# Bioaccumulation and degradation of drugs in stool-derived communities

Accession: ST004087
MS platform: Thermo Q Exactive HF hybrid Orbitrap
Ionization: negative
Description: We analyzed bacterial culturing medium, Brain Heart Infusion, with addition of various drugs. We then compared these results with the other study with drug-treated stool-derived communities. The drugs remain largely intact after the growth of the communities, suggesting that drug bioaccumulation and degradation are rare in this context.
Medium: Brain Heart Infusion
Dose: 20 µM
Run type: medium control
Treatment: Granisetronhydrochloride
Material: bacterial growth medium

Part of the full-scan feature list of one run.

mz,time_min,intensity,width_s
141.867,0.66,1.9e5,6
394.141,0.66,1.7e5,7
257.819,0.66,1.6e5,8
334.126,0.66,1.5e5,4
346.162,0.66,1.3e5,3
131.034,0.67,1.3e6,2
239.904,0.67,1.0e6,5
243.899,0.67,8.9e5,5
168.886,0.67,8.4e5,6
290.869,0.67,6.7e5,4
224.909,0.67,5.3e5,5
122.893,0.67,3.1e5,5
170.884,0.67,3.0e5,5
186.897,0.67,3.0e5,6
103.919,0.67,3.0e5,5
213.916,0.67,2.3e5,5
292.896,0.67,2.0e5,3
231.943,0.67,1.6e5,4
239.092,0.67,1.6e5,2
322.105,0.67,1.6e5,4
139.039,0.67,1.5e5,8
129.975,0.67,1.4e5,6
60.475,0.67,1.3e5,5
419.215,0.67,1.3e5,6
195.906,0.68,1.5e6,5
248.922,0.68,1.1e6,6
212.884,0.68,5.5e5,6
207.918,0.68,5.3e5,5
245.895,0.68,3.9e5,5
240.902,0.68,2.8e5,4
141.055,0.68,2.1e5,3
163.928,0.68,1.7e5,5
308.966,0.68,1.4e5,4
431.215,0.68,1.4e5,6
364.173,0.68,1.4e5,4
195.953,0.68,2.9e5,6
140.017,0.68,1.8e5,4
210.854,0.68,1.7e5,7
124.040,0.69,1.3e6,6
102.985,0.69,6.3e5,4
